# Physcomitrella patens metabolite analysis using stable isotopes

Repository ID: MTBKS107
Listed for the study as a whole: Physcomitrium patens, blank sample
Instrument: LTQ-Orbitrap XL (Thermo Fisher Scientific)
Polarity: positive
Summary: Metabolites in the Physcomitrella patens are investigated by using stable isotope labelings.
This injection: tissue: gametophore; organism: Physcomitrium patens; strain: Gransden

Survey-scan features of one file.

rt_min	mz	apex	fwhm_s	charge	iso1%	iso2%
5.35	745.150	2.6e4	6	-	-	-
5.35	903.680	2.6e4	6	-	-	-
5.35	578.341	2.5e4	13	-	-	-
5.35	635.822	2.4e4	7	-	-	-
5.35	1063.491	2.2e4	11	-	-	-
5.35	173.057	2.1e4	15	-	-	-
5.35	446.793	1.9e4	8	-	-	-
5.35	647.679	1.8e4	13	-	-	-
5.38	1089.481	1.4e5	6	1	92	64
5.38	703.667	1.3e5	8	1	48	17
5.38	651.796	1.3e5	8	-	-	-
5.38	880.078	1.3e5	6	1	46	-
5.38	1030.527	1.3e5	8	1	29	90
5.38	378.805	1.3e5	9	-	-	-
5.38	786.629	1.2e5	8	-	-	-
5.38	231.989	1.2e5	11	-	-	-
5.38	702.668	1.2e5	8	-	-	-
5.38	754.136	1.1e5	6	1	50	-
5.38	1216.422	1.1e5	6	1	45	41
5.38	713.655	1.1e5	9	-	-	-
5.38	796.116	1.1e5	6	-	-	-
5.38	922.059	1.1e5	6	1	66	40
5.38	828.610	1.0e5	8	-	-	-
5.38	838.097	1.0e5	6	1	71	-
5.38	315.950	9.9e4	10	-	-	-
5.38	168.930	9.1e4	11	-	-	-
5.38	399.911	9.1e4	10	-	-	-
5.38	567.834	8.7e4	10	-	-	-
5.38	912.572	8.6e4	8	-	-	-
5.38	483.873	8.3e4	10	-	-	-
5.38	870.591	8.3e4	8	-	-	-
5.38	1039.513	8.2e4	8	1	92	79
5.38	210.882	7.8e4	11	-	-	-
5.38	194.033	7.4e4	14	-	-	-
5.38	1114.488	7.4e4	8	-	-	-
5.38	795.117	7.2e4	6	-	-	-
5.38	1214.424	7.1e4	8	-	-	-
5.38	653.794	6.9e4	8	-	-	-
5.38	1081.494	6.8e4	6	1	87	-
5.38	954.552	6.8e4	6	-	-	-
5.38	753.136	6.7e4	6	-	-	-
5.38	1048.003	6.4e4	8	-	-	-
5.38	712.154	6.4e4	6	1	59	-
5.38	1123.475	6.3e4	8	1	98	47
5.38	800.610	6.2e4	8	-	-	-
5.38	879.079	6.1e4	6	-	-	-
5.38	846.091	6.1e4	8	1	60	-
5.38	837.099	6.0e4	8	-	-	-
5.38	964.040	6.0e4	8	-	-	-
5.38	735.757	5.9e4	8	-	-	-
5.38	888.072	5.8e4	8	1	59	-
5.38	1007.020	5.6e4	6	2	170	-
5.38	804.110	5.4e4	8	1	46	-
5.38	963.041	4.7e4	6	-	-	-
5.38	1038.515	4.7e4	6	-	-	-
5.38	1258.404	4.6e4	6	-	-	-
5.38	921.060	4.6e4	6	-	-	-
5.38	762.130	4.6e4	9	-	-	-
5.38	766.186	4.2e4	4	-	-	-
5.38	808.167	4.1e4	6	-	-	-
5.38	872.092	3.9e4	8	-	-	-
5.38	763.129	3.8e4	8	-	-	-
5.38	819.719	3.8e4	8	-	-	-
5.38	830.110	3.8e4	6	1	70	-
5.38	711.155	3.7e4	8	-	-	-
5.38	569.832	3.6e4	11	-	-	-
5.38	789.129	3.6e4	6	-	-	-
5.38	719.150	3.6e4	9	-	-	-
5.38	788.130	3.6e4	8	-	-	-
5.38	670.174	3.5e4	8	-	-	-
5.38	957.052	3.5e4	6	-	-	-
5.38	821.717	3.4e4	6	-	-	-
5.38	188.630	3.2e4	9	-	-	-
5.38	188.637	3.2e4	9	-	-	-
5.38	188.627	3.1e4	14	-	-	-
5.38	188.634	3.1e4	11	-	-	-
5.38	632.687	3.1e4	9	-	-	-
5.38	197.954	3.1e4	10	-	-	-
5.38	972.034	3.1e4	8	1	69	-
5.38	188.624	2.9e4	11	-	-	-
5.38	188.620	2.9e4	11	-	-	-
5.38	678.168	2.9e4	9	-	-	-
5.38	188.617	2.8e4	11	-	-	-
5.38	188.645	2.8e4	11	-	-	-
5.38	401.909	2.7e4	11	-	-	-
5.38	1165.456	2.7e4	6	-	-	-
5.38	700.626	2.7e4	13	-	-	-
5.38	737.755	2.6e4	6	-	-	-
5.38	188.641	2.6e4	13	-	-	-
5.38	870.546	2.6e4	11	-	-	-
5.38	1065.489	2.5e4	11	-	-	-
5.38	188.610	2.4e4	9	-	-	-
5.38	868.549	2.3e4	13	-	-	-
5.38	790.601	2.3e4	8	-	-	-
5.38	501.087	2.2e4	17	-	-	-
5.38	522.737	2.2e4	15	-	-	-
5.38	188.648	2.2e4	9	-	-	-
5.38	317.948	2.2e4	11	-	-	-
5.38	188.606	2.0e4	11	-	-	-
5.38	578.225	2.0e4	13	-	-	-
